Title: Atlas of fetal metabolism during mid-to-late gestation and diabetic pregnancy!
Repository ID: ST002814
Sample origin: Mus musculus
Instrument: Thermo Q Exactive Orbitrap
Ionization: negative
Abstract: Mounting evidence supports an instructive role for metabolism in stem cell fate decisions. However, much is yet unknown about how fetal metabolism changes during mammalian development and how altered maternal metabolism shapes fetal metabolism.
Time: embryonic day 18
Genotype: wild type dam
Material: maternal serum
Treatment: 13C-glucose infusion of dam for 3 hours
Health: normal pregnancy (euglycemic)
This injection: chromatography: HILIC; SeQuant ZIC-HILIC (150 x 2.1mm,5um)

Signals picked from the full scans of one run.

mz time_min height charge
595.0930 12.07 2.0e4 -
100.9320 12.07 2.0e4 -
400.9878 12.07 1.9e4 -
617.2024 12.07 1.9e4 -
159.0648 12.07 1.8e4 -
286.9326 12.07 1.8e4 -
201.0321 12.07 1.8e4 -
192.9099 12.07 1.8e4 -
341.0433 12.07 1.8e4 -
325.1601 12.07 1.8e4 -
226.1071 12.07 1.7e4 -
251.9615 12.07 1.7e4 -
596.0498 12.07 1.6e4 -
146.0443 12.07 1.6e4 -
336.8859 12.07 1.6e4 -
316.8880 12.07 1.5e4 -
581.2244 12.07 1.4e4 -
122.0312 12.07 1.4e4 -
169.0856 12.07 1.4e4 -
145.1160 12.12 4.6e5 1
291.2026 12.12 4.1e5 1
229.0791 12.12 4.1e5 1
169.0966 12.12 3.4e5 1
353.1765 12.12 3.2e5 1
145.0905 12.12 3.2e5 -
145.0508 12.12 3.0e5 -
145.0918 12.12 3.0e5 -
146.0937 12.12 2.6e5 -
145.1033 12.12 2.5e5 -
243.0738 12.12 2.3e5 1
481.2707 12.12 2.2e5 1
241.0848 12.12 1.8e5 -
329.1580 12.12 1.5e5 1
345.0580 12.12 1.3e5 1
397.1660 12.12 1.3e5 1
356.1844 12.12 1.1e5 1
174.9453 12.12 1.1e5 -
145.1059 12.12 1.1e5 -
182.9903 12.12 1.1e5 -
308.0560 12.12 9.6e4 -
281.0297 12.12 8.9e4 -
145.0888 12.12 8.9e4 -
423.0354 12.12 8.2e4 -
145.0726 12.12 8.1e4 -
194.9448 12.12 7.5e4 -
351.1813 12.12 7.3e4 1
182.9383 12.12 6.7e4 -
479.2755 12.12 6.5e4 1
154.0603 12.12 6.3e4 -
145.1212 12.12 6.0e4 -
449.1166 12.12 6.0e4 -
521.2629 12.12 6.0e4 -
278.9194 12.12 5.9e4 -
601.2295 12.12 5.5e4 -
591.1218 12.12 5.3e4 -
497.2446 12.12 5.2e4 -
165.0627 12.12 4.7e4 -
447.0060 12.12 4.5e4 -
199.0683 12.12 4.5e4 -
138.9859 12.12 4.3e4 -
201.0632 12.12 4.3e4 -
293.1746 12.12 4.0e4 -
369.1506 12.12 4.0e4 -
327.0477 12.12 3.9e4 -
285.0917 12.12 3.9e4 -
120.0108 12.12 3.5e4 -
238.1071 12.12 3.2e4 -
545.2463 12.12 3.2e4 1
615.0925 12.12 3.1e4 -
524.9825 12.12 3.1e4 -
574.0681 12.12 3.1e4 -
344.0618 12.12 3.0e4 -
435.1217 12.12 3.0e4 -
285.0148 12.12 2.9e4 -
203.0554 12.12 2.6e4 -
524.2705 12.12 2.5e4 -
181.0574 12.12 2.5e4 -
475.1333 12.12 2.5e4 -
428.9950 12.12 2.5e4 -
367.0401 12.12 2.4e4 -
173.0913 12.12 2.4e4 -
198.9160 12.12 2.4e4 -
649.3577 12.12 2.3e4 -
118.9252 12.12 2.3e4 -
513.1449 12.12 2.2e4 -
307.0734 12.12 2.1e4 -
405.0247 12.12 2.1e4 -
141.0654 12.12 2.1e4 -
587.2343 12.12 2.0e4 -
270.0066 12.12 2.0e4 -
139.0053 12.12 2.0e4 -
422.0388 12.12 1.8e4 -
759.2084 12.12 1.7e4 -
351.0180 12.12 1.7e4 -
193.1063 12.12 1.6e4 -
461.2655 12.12 1.6e4 -
235.1199 12.12 1.6e4 -
537.2367 12.12 1.5e4 -
440.8701 12.12 1.5e4 -
565.2524 12.12 1.4e4 -
